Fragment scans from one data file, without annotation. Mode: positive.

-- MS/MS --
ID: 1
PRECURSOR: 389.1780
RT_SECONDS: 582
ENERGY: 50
# mass/charge  abundance %
56.9648  4
68.9447  4
70.0650  8
75.0630  2
79.0541  4
86.0965  5
93.0699  5
107.0854  5
132.1676  4
191.0028  2
216.0665  4
220.2595  4
266.2172  4
302.9274  4
310.8643  4
326.3290  3
389.1778  100

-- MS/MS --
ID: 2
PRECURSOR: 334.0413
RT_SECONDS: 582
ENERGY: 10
# mass/charge  abundance %
73.0285  3
85.0283  16
97.0281  3
103.0385  2
113.0227  13
115.0383  9
121.0276  14
131.0330  5
139.0378  100
140.0412  34
141.0419  4
159.0276  12
177.0113  4
186.0166  9
187.0057  3
194.9950  6
195.0218  4
213.0054  11
237.0046  9
246.0265  28
255.0156  9
255.0303  2
265.0001  8
283.0103  6
291.0150  3
292.9943  20
309.0253  4
311.0046  13

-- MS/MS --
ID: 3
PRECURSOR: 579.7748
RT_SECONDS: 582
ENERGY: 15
# mass/charge  abundance %
70.0652  57
127.0863  7
167.0764  7
203.1027  56
268.1289  9
275.8960  7
294.9823  6
300.1550  100
301.1570  10
325.1510  30
346.2997  6
351.0750  6
403.0996  9
418.4879  6
422.2032  54
423.2070  9
430.2010  19
465.2303  7
468.5201  6
470.2249  10
478.7277  41
479.2284  10
493.2794  6
521.3625  6
527.2534  14
535.2505  8
570.7731  8
579.7750  23

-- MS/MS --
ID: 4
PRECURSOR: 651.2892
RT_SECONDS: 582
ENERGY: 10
# mass/charge  abundance %
63.9013  4
70.0563  3
157.1451  7
167.0334  7
178.2247  10
222.8416  6
269.2431  6
274.0927  100
275.0951  9
283.8990  7
292.1028  32
301.9375  7
361.1019  6
441.2753  7
554.2568  25
554.5912  21
646.0009  7
651.2909  15

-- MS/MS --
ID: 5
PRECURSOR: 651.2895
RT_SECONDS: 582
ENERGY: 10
# mass/charge  abundance %
153.8088  4
178.2274  6
225.0381  5
226.2675  5
250.8568  5
274.0927  100
275.0964  10
292.1033  34
293.1066  7
317.1141  4
372.8073  5
393.1371  3
554.2570  19
554.5913  13
554.9277  6
604.2487  4
604.3068  5
651.2899  17

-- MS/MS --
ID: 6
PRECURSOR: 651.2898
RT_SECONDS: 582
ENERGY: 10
# mass/charge  abundance %
79.9839  4
94.9270  4
126.8815  3
127.8985  4
140.9400  4
146.0095  4
164.0983  5
173.2245  4
179.0343  5
256.0822  6
267.9397  4
273.9412  4
274.0926  100
275.0963  11
292.1034  44
293.1062  4
304.9666  4
403.2086  7
457.7101  4
482.7663  4
519.3532  4
524.7656  3
554.2577  16
554.5908  12
554.9258  8
558.9698  4
564.9230  5
651.2918  9

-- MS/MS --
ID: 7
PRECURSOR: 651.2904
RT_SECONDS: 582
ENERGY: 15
# mass/charge  abundance %
52.9645  1
154.0493  2
167.0342  6
178.2261  8
179.0340  4
197.0447  5
231.0681  2
256.0824  7
274.0927  100
275.0958  11
292.1035  31
293.1055  3
312.1985  2
333.2560  2
362.9326  2
403.2068  2
450.0488  2
479.7065  2
502.7664  2
503.2698  3
547.4459  2
556.6196  2
586.8346  2
604.3079  12
604.8102  6

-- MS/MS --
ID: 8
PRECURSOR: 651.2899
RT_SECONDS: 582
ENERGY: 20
# mass/charge  abundance %
65.9880  5
73.9400  2
82.1058  3
132.9508  3
143.9360  4
167.0341  11
179.0342  8
193.8055  4
197.0445  14
214.0720  5
214.9721  5
256.0816  12
274.0927  100
275.0952  10
292.1031  17
292.8817  5
305.0764  4
307.3041  5
337.0540  13
358.8406  4
465.2978  4
478.2855  4
502.7675  7
551.6630  5
585.5770  4
601.7178  4
604.3079  15
604.8101  13

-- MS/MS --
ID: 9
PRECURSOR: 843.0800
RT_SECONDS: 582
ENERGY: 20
# mass/charge  abundance %
59.9017  5
133.1715  6
189.0872  100
232.9860  6
235.1509  7
261.8923  6
265.9012  6
361.3484  4
390.9182  5
432.9888  6
484.4852  5
509.9465  6
523.0814  6
817.3560  7
837.8288  6

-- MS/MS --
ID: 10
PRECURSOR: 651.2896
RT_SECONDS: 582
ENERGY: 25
# mass/charge  abundance %
55.9870  4
76.1058  6
89.0510  3
97.9594  5
121.0286  15
144.0658  6
157.0726  6
166.0509  5
167.0340  16
179.0341  9
186.0766  8
196.0608  5
197.0447  19
204.0870  8
214.0711  7
256.0826  12
274.0925  100
275.0962  6
292.1032  18
332.8226  6
462.2497  5
465.4585  5
502.7677  18
514.6079  5
529.1383  6
603.0854  5
604.3071  28
604.8105  7

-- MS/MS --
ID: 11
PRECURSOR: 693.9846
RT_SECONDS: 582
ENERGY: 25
# mass/charge  abundance %
55.9239  3
73.9403  3
86.0602  5
132.9497  4
159.0769  13
171.0769  4
172.2221  3
182.2219  3
183.9312  4
187.0719  20
199.0719  5
226.0828  4
228.0985  7
228.1535  3
242.1140  12
244.0934  100
245.0963  7
264.0358  4
269.1572  3
287.1359  10
315.1308  26
341.3376  3
399.6918  15
400.1929  7
449.2695  4
508.9991  4
595.3743  4
621.4402  3

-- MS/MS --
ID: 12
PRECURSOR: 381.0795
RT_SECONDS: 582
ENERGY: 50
# mass/charge  abundance %
56.9648  4
70.0652  3
78.9276  1
81.0698  3
84.0808  5
84.9597  4
85.0284  4
100.0756  7
117.0697  3
145.0651  7
163.0752  14
165.0547  6
178.2268  6
191.8260  1
205.0861  100
205.1337  12
223.0273  4
240.0005  2
241.0400  3
250.1666  3
270.0118  3
272.9980  4
336.0118  3

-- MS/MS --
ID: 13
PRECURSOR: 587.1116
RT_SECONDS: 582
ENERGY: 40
# mass/charge  abundance %
69.0541  2
112.9911  3
187.9827  2
197.1806  2
199.0278  3
223.0643  36
241.0751  100
244.9783  3
246.1486  3
248.2630  2
259.0856  15
262.9906  8
264.0914  3
269.0715  3
273.8659  3
273.8818  3
281.0699  3
283.0865  3
311.0816  4
321.0326  5
376.3499  2
394.7252  3
411.0783  23
415.4986  3
418.6805  2
430.7501  1
497.9655  3

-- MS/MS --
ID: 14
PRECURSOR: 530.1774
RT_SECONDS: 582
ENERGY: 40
# mass/charge  abundance %
178.2248  2
281.0926  2
282.1003  1
309.0869  2
354.0688  2
354.1449  100
372.0792  1

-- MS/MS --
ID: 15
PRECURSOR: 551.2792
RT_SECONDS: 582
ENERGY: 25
# mass/charge  abundance %
218.1538  3
236.1645  100
316.1215  3

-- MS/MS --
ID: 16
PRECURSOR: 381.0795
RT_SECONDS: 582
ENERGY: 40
# mass/charge  abundance %
70.0650  1
74.0962  1
84.0806  3
100.0759  12
137.0598  3
138.8668  3
148.1520  3
163.0754  5
165.0547  11
192.1807  2
197.9542  2
199.0212  4
205.0482  2
205.0861  100
205.1337  8
205.1817  2
205.9064  2
247.9666  2
259.0765  2
270.0114  4
288.0215  7
293.0705  3
307.7297  3
366.2095  3

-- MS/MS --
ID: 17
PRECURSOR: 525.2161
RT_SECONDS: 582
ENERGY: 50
# mass/charge  abundance %
50.9792  2
70.0651  3
72.0808  3
81.0698  4
84.0443  2
84.0808  3
99.1026  2
110.0714  3
116.9859  2
155.9760  2
165.0545  3
194.9968  13
206.0914  2
213.0070  17
237.0072  5
254.0643  2
255.0177  4
258.8821  3
290.0443  2
298.0139  2
349.1581  3
349.1832  100
362.1716  2
379.1652  2
393.0860  2
434.7605  2
440.3010  2
451.7514  2

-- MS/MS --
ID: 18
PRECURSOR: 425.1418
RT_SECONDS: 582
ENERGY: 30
# mass/charge  abundance %
61.0374  1
100.0736  2
114.0640  1
158.1160  2
169.1318  4
199.0195  4
220.9042  2
231.0974  3
241.0297  1
248.1268  7
249.0760  5
249.1085  100
250.1125  7
267.0530  6
267.9891  1
285.0633  2
306.9201  2
308.9925  1
312.0795  5
320.9959  2
322.0059  4
324.9308  7
328.9914  2
333.1265  2
339.9544  4
342.9419  1
379.0770  1
425.1395  4

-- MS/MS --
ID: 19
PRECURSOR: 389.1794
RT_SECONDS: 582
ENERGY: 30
# mass/charge  abundance %
52.0803  1
68.0677  2
93.0701  2
179.0708  2
182.8676  2
209.1154  2
387.3246  2
389.1788  100

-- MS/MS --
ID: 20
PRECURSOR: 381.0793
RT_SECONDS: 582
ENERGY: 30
# mass/charge  abundance %
86.0596  7
117.0846  7
121.0644  12
151.0751  9
157.9896  7
165.0541  7
175.0161  5
181.0104  35
185.0004  9
199.0211  100
200.0238  6
203.0108  9
204.0639  15
204.1019  56
205.0469  76
205.0840  24
205.0958  19
205.1333  6
206.0808  32
212.0369  8
237.0906  27
252.0555  6
253.0632  11
255.1012  26
271.0739  32
271.0967  8
281.0812  7
299.0908  10

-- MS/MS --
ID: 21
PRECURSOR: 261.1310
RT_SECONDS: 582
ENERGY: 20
# mass/charge  abundance %
261.1312  100

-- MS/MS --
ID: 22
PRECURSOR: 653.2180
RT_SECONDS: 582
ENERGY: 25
# mass/charge  abundance %
197.0934  18
236.1643  1
277.0504  12
320.0926  6
338.1032  100
339.1068  1

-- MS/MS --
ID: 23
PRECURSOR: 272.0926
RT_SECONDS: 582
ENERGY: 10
# mass/charge  abundance %
164.0377  1
212.0597  2
226.0511  1
230.0702  11
230.8900  2
248.0808  6
248.8812  1
248.9008  4
266.9115  1
272.0926  100

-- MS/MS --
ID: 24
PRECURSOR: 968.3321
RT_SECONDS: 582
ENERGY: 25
# mass/charge  abundance %
197.0928  5
236.1639  2
277.0500  4
320.0924  3
338.1028  100
653.2170  1

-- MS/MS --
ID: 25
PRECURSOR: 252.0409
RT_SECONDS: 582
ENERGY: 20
# mass/charge  abundance %
104.1071  1
105.0336  5
130.0499  1
137.9643  2
155.9748  3
161.9723  2
163.9879  21
179.9828  7
181.9986  32
188.0593  1
200.9187  6
205.9985  15
206.0700  14
208.0142  68
210.1359  1
210.9030  5
223.9041  5
224.0805  6
228.9130  21
228.9242  10
229.0011  1
229.0381  3
229.0737  1
234.0761  2
234.1123  3
241.9141  1
250.0250  12
252.0404  100

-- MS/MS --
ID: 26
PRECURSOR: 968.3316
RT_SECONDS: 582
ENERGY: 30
# mass/charge  abundance %
197.0936  19
236.1638  2
277.0499  13
320.0921  7
338.1027  100
339.1056  1

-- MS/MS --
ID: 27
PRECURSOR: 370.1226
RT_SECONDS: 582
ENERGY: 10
# mass/charge  abundance %
194.0814  1
370.1224  100

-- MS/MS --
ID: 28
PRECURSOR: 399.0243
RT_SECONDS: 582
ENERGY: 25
# mass/charge  abundance %
70.0652  2
111.0442  2
114.0662  2
129.0549  3
144.9812  6
158.9968  2
162.9917  4
176.9865  6
186.9917  6
194.9968  34
213.0075  35
214.9868  3
218.9971  4
223.0607  13
223.0952  24
223.1080  4
232.9973  8
235.0186  6
237.0074  100
241.0397  3
251.0119  4
255.0180  40
265.0025  45
265.0288  3
273.0075  4
283.0129  16
292.9974  24
311.0080  10

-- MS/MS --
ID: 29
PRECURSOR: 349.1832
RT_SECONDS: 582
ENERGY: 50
# mass/charge  abundance %
56.9644  3
67.0538  1
79.0537  1
81.0694  1
84.0438  1
84.9590  1
85.0280  5
85.0391  1
91.0536  1
93.0693  1
115.0496  1
116.0013  1
120.0803  4
121.0280  1
143.0446  1
144.9802  1
146.0596  7
150.0544  2
164.9993  1
171.0800  1
179.0012  1
185.0116  1
196.9765  2
203.0223  1
349.1832  100

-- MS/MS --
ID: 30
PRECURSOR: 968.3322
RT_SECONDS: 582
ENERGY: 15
# mass/charge  abundance %
236.1647  4
338.1036  100
573.2608  2
653.2177  27

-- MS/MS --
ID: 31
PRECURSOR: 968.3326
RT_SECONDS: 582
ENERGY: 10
# mass/charge  abundance %
236.1648  9
316.1218  5
338.1037  74
573.2607  4
653.2178  100

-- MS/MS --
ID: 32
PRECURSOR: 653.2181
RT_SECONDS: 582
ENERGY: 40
# mass/charge  abundance %
197.0939  100
215.1046  2
258.1468  1
277.0509  9
320.0931  3
338.1040  10

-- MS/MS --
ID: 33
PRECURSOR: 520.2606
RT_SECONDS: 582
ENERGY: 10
# mass/charge  abundance %
327.2014  100
485.2230  3
503.2338  2
520.2601  60

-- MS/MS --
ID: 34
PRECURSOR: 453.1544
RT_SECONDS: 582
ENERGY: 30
# mass/charge  abundance %
97.9909  2
116.0014  4
134.0120  3
165.0542  5
185.0480  1
196.0641  2
211.0276  2
229.0380  5
237.0907  100
238.0746  7
238.0943  6
252.0552  2
253.0857  2
255.1013  88
256.0857  3
256.1045  5
273.1119  8
277.0681  9
277.1544  3
278.1175  1
278.9944  1
281.0809  4
295.9977  1
297.0051  2
299.0912  10
365.1751  4
391.1537  3
409.1649  2

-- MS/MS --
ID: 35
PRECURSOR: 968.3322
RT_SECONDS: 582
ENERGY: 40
# mass/charge  abundance %
197.0940  100
215.1047  1
258.1469  1
277.0509  16
320.0931  5
338.1038  26

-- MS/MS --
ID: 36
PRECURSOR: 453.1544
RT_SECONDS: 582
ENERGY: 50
# mass/charge  abundance %
56.9643  17
97.9909  46
116.0015  100
134.0120  64
136.0752  3
137.0228  4
140.0014  4
142.0171  8
152.0225  3
158.0120  4
160.0276  7
165.0542  26
167.0376  3
170.0485  9
185.0481  13
188.0590  4
196.0641  59
203.0587  6
208.9526  3
214.0747  32
229.0379  3
237.0907  35
238.0748  16
253.0856  7
255.1013  14
256.0853  8
271.0964  4
299.0909  3

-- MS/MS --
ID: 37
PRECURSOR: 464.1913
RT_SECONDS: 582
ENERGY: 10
# mass/charge  abundance %
90.0908  15
199.0749  100
200.0783  8
375.1073  14
376.1109  2
464.1911  14

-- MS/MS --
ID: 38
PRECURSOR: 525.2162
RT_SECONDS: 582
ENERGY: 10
# mass/charge  abundance %
349.1835  5
525.2156  100

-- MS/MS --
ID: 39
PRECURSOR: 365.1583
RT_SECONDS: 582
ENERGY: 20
# mass/charge  abundance %
189.0525  5
199.0213  3
365.1577  100

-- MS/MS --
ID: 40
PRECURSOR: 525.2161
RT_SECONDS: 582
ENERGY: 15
# mass/charge  abundance %
349.1835  30
525.2155  100

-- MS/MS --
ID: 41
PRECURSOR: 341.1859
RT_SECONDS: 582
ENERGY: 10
# mass/charge  abundance %
252.0554  2
341.1860  100

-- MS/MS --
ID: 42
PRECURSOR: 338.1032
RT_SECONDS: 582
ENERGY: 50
# mass/charge  abundance %
56.9644  3
85.0279  2
89.9633  2
90.9473  1
105.0331  4
121.0281  3
131.9740  1
134.0961  2
139.9789  2
155.9740  4
157.9896  2
161.0707  7
162.0789  2
173.9846  1
197.0935  100
198.0969  9
212.0365  1
215.1041  2
240.9905  2
265.0971  3
266.1050  1

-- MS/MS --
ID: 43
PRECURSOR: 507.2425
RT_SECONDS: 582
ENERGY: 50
# mass/charge  abundance %
85.0275  9
100.0207  19
116.0010  10
123.0521  25
124.0359  6
134.0115  7
144.1011  15
151.0471  47
152.0311  39
156.9896  8
157.9976  5
169.0577  34
185.0763  7
196.0638  6
197.1127  6
211.0920  27
212.0361  6
221.1127  6
227.0683  5
229.1027  8
237.0904  7
239.1236  20
248.0888  33
265.1153  100
266.1185  7
300.9679  18
307.1499  9
318.9782  5

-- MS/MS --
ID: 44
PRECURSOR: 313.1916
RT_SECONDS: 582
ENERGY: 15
# mass/charge  abundance %
91.0544  2
149.0235  2
253.0163  1
267.1456  1
272.0584  1
290.0691  1
291.0677  1
295.1668  1
308.9005  3
313.1920  100

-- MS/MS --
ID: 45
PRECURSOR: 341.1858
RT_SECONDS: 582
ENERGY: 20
# mass/charge  abundance %
136.1114  1
165.0540  1
252.0554  3
255.1012  1
341.1859  100

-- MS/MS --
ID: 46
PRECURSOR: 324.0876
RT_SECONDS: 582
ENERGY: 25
# mass/charge  abundance %
85.0275  1
181.0965  1
189.0686  5
194.9733  2
197.0932  100
198.0965  8
209.9971  3
211.0000  2
215.1039  2
236.9841  3
237.9689  2
237.9880  2
255.1015  1
255.9800  2
277.0503  13
278.0537  1
281.9820  1
282.9851  2
306.0771  1
324.0878  2

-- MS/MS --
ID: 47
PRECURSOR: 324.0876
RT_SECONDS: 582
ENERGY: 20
# mass/charge  abundance %
85.0275  1
181.0965  1
189.0687  5
197.0931  100
198.0966  7
209.9970  5
211.0000  3
215.1038  2
228.0076  1
236.9842  3
237.9693  1
237.9897  3
238.9954  2
255.9801  2
256.0029  2
257.0055  2
260.9851  1
264.0946  1
277.0503  43
278.0536  3
278.9959  2
281.9818  7
282.9850  8
283.0971  1
306.0770  6
324.0876  12

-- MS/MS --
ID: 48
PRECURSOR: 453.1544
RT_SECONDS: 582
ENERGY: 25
# mass/charge  abundance %
165.0541  3
229.0378  3
237.0907  85
238.0750  3
238.0942  5
252.0552  3
255.1013  100
256.1045  6
273.1119  11
277.0681  16
277.1043  2
277.1546  5
278.0916  2
281.0806  11
295.9973  3
297.0052  3
299.0911  29
300.0946  1
303.9798  2
315.0156  1
317.1017  3
357.0971  2
365.1744  10
391.1537  3
409.1642  5
435.1435  2
453.1545  13

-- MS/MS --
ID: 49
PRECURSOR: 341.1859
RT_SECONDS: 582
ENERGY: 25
# mass/charge  abundance %
134.0958  1
136.1114  4
165.0541  1
252.0554  1
255.1010  1
323.1754  2
341.1859  100

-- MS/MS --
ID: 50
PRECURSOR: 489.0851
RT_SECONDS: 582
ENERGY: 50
# mass/charge  abundance %
56.9639  11
85.0276  7
97.9905  49
116.0011  93
134.0117  64
141.0174  4
141.0327  3
142.0168  21
152.0223  5
159.0433  4
160.0274  20
170.0481  20
185.0115  7
188.0587  13
196.0638  49
203.0220  9
203.0332  4
214.0745  38
220.0638  3
237.0905  100
238.0745  23
238.0944  6
253.0854  9
255.1011  68
256.0851  15
256.1042  4
271.0961  6
299.0912  4

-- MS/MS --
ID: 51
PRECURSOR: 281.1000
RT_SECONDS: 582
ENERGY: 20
# mass/charge  abundance %
255.0904  1
281.0999  100

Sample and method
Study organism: Homo sapiens
Study: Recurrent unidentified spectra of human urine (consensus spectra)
